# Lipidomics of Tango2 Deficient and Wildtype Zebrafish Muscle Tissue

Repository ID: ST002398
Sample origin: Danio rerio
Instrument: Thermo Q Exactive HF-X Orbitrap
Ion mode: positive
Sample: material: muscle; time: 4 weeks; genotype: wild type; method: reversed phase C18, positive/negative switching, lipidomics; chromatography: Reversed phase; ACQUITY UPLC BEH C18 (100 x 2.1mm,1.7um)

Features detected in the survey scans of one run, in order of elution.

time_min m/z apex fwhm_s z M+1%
11.23 823.602 1.1e7 14 - -
11.23 1552.146 1.0e7 7 - -
11.23 664.457 9.1e6 39 - -
11.23 967.698 8.3e6 14 - -
11.23 610.577 7.1e6 5 - -
11.23 670.548 5.4e6 5 - -
11.23 1551.145 5.1e6 6 - -
11.23 429.373 5.1e6 9 - -
11.25 782.569 8.3e7 9 1 49
11.25 339.290 7.1e7 14 1 24
11.25 549.488 6.0e7 7 1 34
11.25 790.565 5.8e7 12 1 51
11.25 798.635 5.4e7 16 1 46
11.25 891.666 4.8e7 15 1 30
11.25 641.551 3.2e7 6 1 55
11.25 836.548 2.3e7 22 1 56
11.25 387.290 1.5e7 9 - -
11.25 523.473 1.4e7 6 - -
11.25 1548.130 1.4e7 6 1 102
11.25 285.243 1.3e7 5 - -
11.25 680.619 9.9e6 5 - -
11.25 667.567 9.7e6 10 1 58
11.25 1502.120 7.6e6 9 1 71
11.25 706.539 6.9e6 15 - -
11.25 855.698 5.9e6 9 - -
11.25 662.609 5.6e6 5 - -
11.25 1560.117 5.4e6 6 - -
11.25 812.546 4.8e6 15 - -
11.25 631.531 4.3e6 17 - -
11.25 648.557 4.3e6 10 - -
11.25 740.558 4.3e6 5 - -
11.25 904.704 4.3e6 10 - -
11.27 611.542 4.2e7 7 1 38
11.27 311.258 4.1e7 7 1 19
11.27 392.293 2.6e7 7 - -
11.27 1530.133 1.8e7 7 1 96
11.27 361.274 1.7e7 9 1 29
11.27 584.525 1.5e7 6 1 43
11.27 1504.113 1.5e7 5 - -
11.27 1484.106 1.4e7 6 1 96
11.27 294.316 1.1e7 6 - -
11.27 1522.114 1.0e7 5 1 87
11.27 1512.130 9.3e6 9 1 83
11.27 589.481 8.2e6 5 - -
11.27 554.551 6.0e6 5 - -
11.27 649.556 5.8e6 10 - -
11.27 1245.821 5.7e6 5 - -
11.27 1519.129 4.6e6 5 - -
11.29 882.659 8.8e7 7 1 62
11.29 758.570 5.8e7 17 1 48
11.29 687.555 3.4e7 6 1 49
11.29 766.574 3.2e7 7 1 44
11.29 792.671 2.6e7 7 1 46
11.29 732.591 2.0e7 7 - -
11.29 817.680 1.4e7 6 1 68
11.29 617.550 1.4e7 16 1 45
11.29 1455.100 1.0e7 5 - -
11.29 830.571 1.0e7 15 - -
11.29 1263.831 9.9e6 5 1 76
11.29 1297.837 9.9e6 5 1 65
11.29 630.618 7.9e6 5 - -
11.29 1496.109 6.4e6 5 - -
11.29 804.553 5.9e6 10 - -
11.29 1494.151 5.5e6 9 - -
11.29 593.514 5.5e6 9 - -
11.29 634.614 4.2e6 7 - -
11.31 826.633 8.4e7 20 1 51
11.31 728.560 7.8e7 7 1 46
11.31 800.580 4.2e7 6 1 52
11.31 672.557 3.5e7 6 1 43
11.31 887.703 2.8e7 5 1 65
11.31 809.654 2.8e7 9 - -
11.31 832.585 2.8e7 18 1 46
11.31 659.562 2.7e7 6 - -
11.31 655.530 2.7e7 6 1 45
11.31 561.525 2.4e7 5 1 43
11.31 940.678 2.0e7 6 1 70
11.31 780.553 1.2e7 12 - -
11.31 598.577 1.2e7 6 - -
11.31 587.540 1.2e7 7 - -
11.31 1025.740 1.2e7 5 1 71
11.31 615.497 1.1e7 9 1 49
11.31 364.261 1.0e7 10 - -
11.31 983.874 7.7e6 11 1 72
11.31 390.277 7.5e6 11 - -
11.31 871.682 7.1e6 11 - -
11.31 795.610 6.9e6 6 - -
11.31 750.545 5.6e6 16 - -
11.31 720.554 5.6e6 6 - -
11.31 724.527 5.3e6 5 - -
11.31 1131.315 4.5e6 26 - -
11.31 607.391 4.5e6 15 - -
11.31 852.574 4.3e6 20 - -
11.33 846.600 4.0e7 6 1 49
11.33 848.654 3.0e7 6 1 50
11.33 843.695 2.7e7 6 1 58
11.33 705.583 2.0e7 6 1 49
11.33 942.692 1.9e7 7 1 55
11.33 1155.802 1.3e7 5 1 62
11.33 641.513 9.4e6 9 - -
11.33 1237.818 9.0e6 5 1 71
11.33 847.675 8.1e6 6 - -
11.33 604.602 6.0e6 5 - -
11.33 580.566 5.4e6 5 - -
11.33 1204.335 4.4e6 32 - -
11.35 575.504 8.5e7 11 1 47
11.35 601.519 8.1e7 9 1 45
11.35 313.274 6.8e7 15 1 23
11.35 1560.234 1.6e7 12 1 111
11.35 781.595 1.4e7 9 - -
11.35 966.695 1.3e7 14 - -
11.35 1490.153 1.2e7 10 1 98
11.35 639.572 1.2e7 6 - -
11.35 1520.172 1.1e7 12 1 90
11.35 684.651 9.7e6 6 - -
11.35 1644.257 9.1e6 6 1 80
11.35 825.650 7.3e6 10 - -
11.35 666.639 6.7e6 5 - -
11.35 563.539 5.7e6 5 - -
11.35 1678.275 4.5e6 5 - -
11.35 263.237 4.2e6 5 - -
11.37 337.274 9.0e7 7 1 22
11.37 734.606 7.3e7 6 1 49
11.37 679.567 6.1e7 6 1 49
11.37 636.557 4.7e7 7 - -
11.37 610.541 4.5e7 10 - -
11.37 1562.215 3.3e7 12 1 95
11.37 1574.215 2.6e7 5 1 105
11.37 619.529 2.5e7 6 1 44
11.37 1537.201 1.8e7 11 - -
11.37 1608.199 1.8e7 6 1 100
11.37 1588.233 1.5e7 11 1 95
11.37 1535.221 1.2e7 16 - -
11.37 1614.252 1.1e7 10 1 94
11.37 1582.187 9.6e6 6 1 87
11.37 1652.259 9.1e6 7 1 99
11.37 1542.176 6.1e6 5 - -
11.37 1558.192 5.7e6 9 - -
11.37 1539.201 4.8e6 9 - -
11.39 1548.217 7.9e7 10 1 92
11.39 1522.199 4.0e7 6 1 104
11.39 783.641 1.9e7 12 1 58
11.39 1626.249 1.4e7 7 1 89
11.39 1546.186 1.2e7 6 1 81
11.39 643.567 7.7e6 5 - -
11.39 751.524 5.0e6 9 - -
11.41 1610.247 3.5e7 7 1 91
11.41 1584.200 1.7e7 11 1 108
11.41 1572.190 1.5e7 9 - -
11.41 1492.166 7.6e6 9 - -
11.41 1597.195 5.6e6 11 - -
11.43 1573.273 6.3e7 6 - -
11.43 660.556 2.7e7 9 1 55
11.43 1516.169 1.7e7 9 1 92
11.45 1628.261 4.0e7 9 1 105
11.45 643.529 2.4e7 7 1 46
11.45 1564.227 1.9e7 14 1 39
11.45 1598.212 1.4e7 14 - -
11.45 218.822 1.3e7 11 - -
11.45 794.625 1.3e7 9 1 45
11.45 826.572 1.3e7 12 1 55
11.45 524.372 8.9e6 10 - -
11.47 1605.257 6.3e7 10 1 43
11.47 1547.255 3.7e7 7 - -
11.47 902.665 3.7e7 9 1 56
11.47 625.519 2.2e7 7 1 57
11.47 804.592 2.0e7 7 - -
11.47 780.636 1.7e7 7 1 35
11.47 642.547 1.6e7 6 - -
11.47 1780.326 1.6e7 11 1 103
11.47 699.595 8.0e6 7 - -
11.49 1599.286 3.1e7 5 1 97
11.49 1566.185 1.6e7 7 1 86
11.49 1664.263 9.0e6 6 1 111
11.49 537.488 7.2e6 12 - -
11.49 1505.175 5.1e6 5 - -
11.51 734.607 6.0e7 6 1 43
11.51 808.585 4.8e7 7 1 47
11.51 1592.161 2.5e7 4 1 93
11.51 771.553 1.9e7 5 - -
11.51 667.566 1.7e7 6 1 53
11.51 791.565 1.7e7 33 - -
11.51 387.290 1.2e7 9 - -
11.51 1654.272 1.1e7 7 1 91
11.51 690.544 9.3e6 6 - -
11.51 333.279 9.2e6 6 - -
11.51 566.551 9.0e6 7 - -
11.51 1565.238 8.2e6 10 - -
11.51 1626.290 7.9e6 5 1 59
11.51 741.627 5.7e6 5 - -
11.51 429.373 4.5e6 11 - -
11.54 264.269 3.7e7 7 1 22
11.54 754.620 3.1e7 6 1 48
11.54 774.638 2.0e7 5 1 47
11.54 662.573 1.8e7 7 1 51
11.54 806.649 1.2e7 6 1 60
11.54 363.290 1.2e7 9 - -
11.54 530.530 1.1e7 5 - -
11.54 833.651 1.0e7 6 - -
11.54 796.665 9.3e6 5 - -
11.54 1556.147 8.9e6 5 - -
11.54 592.567 8.8e6 5 - -
11.54 1530.150 7.9e6 11 1 126
11.54 928.678 7.0e6 7 - -
11.54 600.572 6.8e6 7 - -
11.54 1680.285 6.5e6 6 - -
11.54 378.277 5.5e6 12 - -
11.54 991.699 4.9e6 11 - -
11.54 574.556 4.9e6 6 - -
11.56 642.603 2.3e7 6 1 37
11.56 1832.348 1.8e7 5 1 131
11.56 643.567 1.3e7 5 - -
11.56 624.593 1.2e7 6 1 44
11.56 681.582 1.1e7 10 - -
11.56 795.574 9.7e6 17 - -
11.56 648.556 9.1e6 6 - -
11.56 1859.379 5.2e6 5 - -
11.58 601.520 7.1e7 7 1 44
11.58 636.557 6.9e7 7 1 62
11.58 619.530 6.8e7 7 1 41
11.58 1040.709 5.0e7 6 1 73
11.58 335.258 4.8e7 7 1 22
11.58 631.566 4.5e7 16 1 48
11.58 1806.337 3.1e7 6 1 107
11.58 784.623 2.9e7 7 - -
11.58 754.576 2.4e7 9 1 61
11.58 641.513 2.0e7 6 1 45
11.58 1056.685 1.7e7 6 1 58
11.58 1524.135 1.2e7 7 1 93
11.58 644.565 1.1e7 9 - -
11.58 1560.169 1.1e7 9 1 109
11.58 631.531 9.5e6 6 - -
11.58 1792.318 7.3e6 5 - -
11.58 824.612 5.4e6 5 - -
11.58 657.485 5.2e6 5 - -
11.58 1202.337 4.7e6 15 - -
11.58 1884.378 4.3e6 6 - -
11.60 570.548 7.9e7 7 1 37
11.60 627.535 6.6e7 7 1 48
11.60 346.333 4.5e7 7 1 21
11.60 1764.290 4.2e7 6 1 107
11.60 579.535 3.3e7 6 1 46
11.60 299.258 3.3e7 7 1 19
11.60 1794.340 1.8e7 5 1 112
11.60 327.289 1.6e7 19 1 29
11.60 609.524 1.2e7 5 - -
11.60 1820.353 1.2e7 5 1 109
11.60 218.824 1.1e7 10 - -
11.60 1542.147 8.3e6 6 1 88
11.60 610.540 8.3e6 7 - -
11.60 598.541 7.9e6 11 - -
11.60 649.516 6.1e6 12 - -
11.62 589.520 3.7e7 14 1 41
11.62 720.554 3.0e7 7 1 42
11.62 563.504 2.2e7 15 1 43
11.62 779.626 2.0e7 15 - -
11.62 764.641 1.8e7 6 1 57
11.62 1518.150 1.8e7 7 1 82
11.62 1466.121 1.7e7 5 1 79
11.62 624.557 1.4e7 14 1 59
11.62 308.295 1.4e7 6 - -
11.62 1522.189 1.1e7 5 - -
11.62 1538.122 9.1e6 6 1 41
11.62 1536.108 8.5e6 6 - -
11.62 1500.142 7.6e6 6 - -
11.62 1514.120 7.3e6 6 1 98
11.62 752.579 6.9e6 5 - -
11.62 769.592 6.1e6 12 - -
11.62 602.587 6.0e6 10 - -
11.62 1584.118 4.6e6 5 - -
11.64 768.552 2.9e7 9 1 40
11.64 1462.123 1.7e7 6 1 97
11.64 712.587 1.7e7 6 1 47
11.64 639.571 1.4e7 12 1 49
11.64 325.274 1.4e7 12 - -
11.64 367.321 1.2e7 6 - -
11.64 1534.182 1.1e7 9 1 102
11.64 695.561 1.0e7 6 - -
11.64 880.708 8.3e6 12 1 54
11.64 860.617 7.7e6 10 1 50
11.64 780.671 7.4e6 5 - -
11.64 1251.831 6.0e6 5 - -
11.64 743.579 4.8e6 12 - -
11.66 716.560 7.0e7 11 1 43
11.66 786.642 4.5e7 6 1 49
11.66 870.658 1.9e7 6 1 59
11.66 675.554 1.3e7 7 - -
11.66 783.573 1.2e7 37 - -
11.66 845.653 8.5e6 5 1 66
11.66 889.650 7.0e6 15 - -
11.66 680.655 6.3e6 5 - -
11.66 750.591 5.6e6 19 - -
11.66 1168.814 4.7e6 5 - -
11.66 618.619 4.6e6 6 - -
11.68 691.528 9.2e7 5 1 50
11.68 784.586 7.1e7 10 1 52
11.68 651.535 6.5e7 7 1 46
11.68 772.586 6.2e7 16 1 49
11.68 806.570 5.9e7 80 1 51
11.68 626.587 5.6e7 6 1 48
11.68 790.563 3.4e7 30 - -
11.68 707.502 3.0e7 5 1 53
11.68 311.237 3.0e7 6 1 26
11.68 832.586 2.1e7 65 1 57
11.68 738.626 2.1e7 6 1 45
11.68 873.698 1.6e7 20 1 69
11.68 293.227 1.5e7 6 - -
11.68 698.666 1.3e7 7 1 45
11.68 628.602 1.3e7 6 - -
11.68 896.675 1.1e7 7 - -
11.68 808.668 9.7e6 5 - -
11.68 930.724 8.8e6 11 1 61
11.68 575.540 8.4e6 11 - -
11.68 781.557 7.8e6 17 - -
11.68 576.572 6.5e6 5 - -
11.68 681.653 5.9e6 22 - -
11.68 721.594 5.4e6 27 - -
11.70 804.591 8.8e7 6 1 53
11.70 834.601 6.1e7 10 1 51
11.70 863.702 4.7e7 9 1 58
11.70 787.673 3.8e7 7 - -
11.70 756.554 1.9e7 30 - -
11.70 639.535 1.6e7 6 1 53
11.70 811.605 1.5e7 20 - -
11.70 656.567 1.4e7 12 - -
11.70 693.583 1.4e7 6 1 54
11.70 1101.778 1.3e7 6 1 57
11.70 1119.789 1.2e7 6 1 63
11.70 768.592 8.8e6 12 - -
11.70 977.745 6.6e6 7 - -
11.72 565.567 6.9e7 9 1 38
11.72 852.647 4.1e7 6 1 46
11.72 387.290 2.9e7 6 - -
11.72 361.274 2.7e7 6 1 26
11.72 310.311 1.9e7 9 1 22
11.72 862.632 1.9e7 20 1 47
11.72 586.556 1.6e7 5 - -
11.72 843.658 1.6e7 7 - -
11.72 663.575 1.2e7 6 - -
11.72 648.629 1.2e7 16 1 47
11.72 944.748 5.6e6 9 - -
11.72 1642.276 5.4e6 16 - -
11.72 826.574 5.3e6 6 - -
11.74 887.569 4.1e7 6 1 67
11.74 562.556 2.0e7 7 - -
11.74 282.279 1.8e7 10 1 17
11.74 836.656 1.6e7 7 - -
11.74 1578.250 1.2e7 5 1 96
11.74 1590.247 1.1e7 7 1 107
11.74 848.616 8.8e6 10 1 49
11.74 389.306 8.4e6 7 - -
11.74 278.284 8.3e6 7 - -
11.74 697.577 8.2e6 7 - -
11.74 714.605 6.9e6 5 - -
11.74 756.635 6.6e6 9 - -
11.74 614.587 6.6e6 9 - -
11.74 369.337 6.1e6 10 - -
11.74 1601.303 5.9e6 8 - -
11.74 1616.259 5.0e6 24 1 82
11.74 629.512 4.9e6 12 - -
11.74 281.295 4.6e6 7 - -
11.74 309.327 4.3e6 6 - -
11.76 824.614 3.2e7 10 1 47
11.76 836.698 1.4e7 6 - -
11.76 938.661 1.3e7 6 - -
11.76 1604.260 1.2e7 5 1 99
11.76 976.678 1.1e7 5 1 54
11.76 794.651 1.1e7 12 - -
11.76 856.672 1.1e7 5 - -
11.76 742.573 1.0e7 14 - -
11.76 821.656 9.9e6 6 - -
11.76 857.712 9.4e6 14 - -
11.76 1575.269 8.3e6 9 - -
11.76 914.696 6.1e6 7 1 91
11.76 683.598 6.1e6 21 1 52
11.76 550.556 5.3e6 5 - -
11.76 707.599 5.1e6 6 - -
11.76 296.295 4.1e6 10 - -
11.78 813.686 7.4e7 8 1 50
11.78 805.680 6.5e7 6 1 55
11.78 761.655 5.3e7 6 1 52
11.78 1006.725 1.6e7 6 1 65
11.78 817.684 9.3e6 5 - -
11.78 794.606 7.9e6 26 - -
11.78 593.551 7.6e6 8 - -
11.78 1311.853 6.1e6 6 - -
11.78 1203.338 5.3e6 121 - -
11.80 850.667 3.1e7 6 1 44
11.80 942.695 3.0e7 8 1 50
11.80 806.607 2.8e7 8 1 47
11.80 889.719 2.2e7 6 - -
11.80 641.551 1.7e7 6 1 45
11.80 612.593 1.2e7 6 - -
11.80 646.612 5.4e6 8 - -
11.80 862.710 5.3e6 6 - -
11.83 689.571 8.1e7 6 1 53
11.83 663.556 6.5e7 5 1 53
11.83 810.682 5.0e7 6 - -
11.83 801.659 4.9e7 9 - -
11.83 682.634 4.3e7 8 1 41
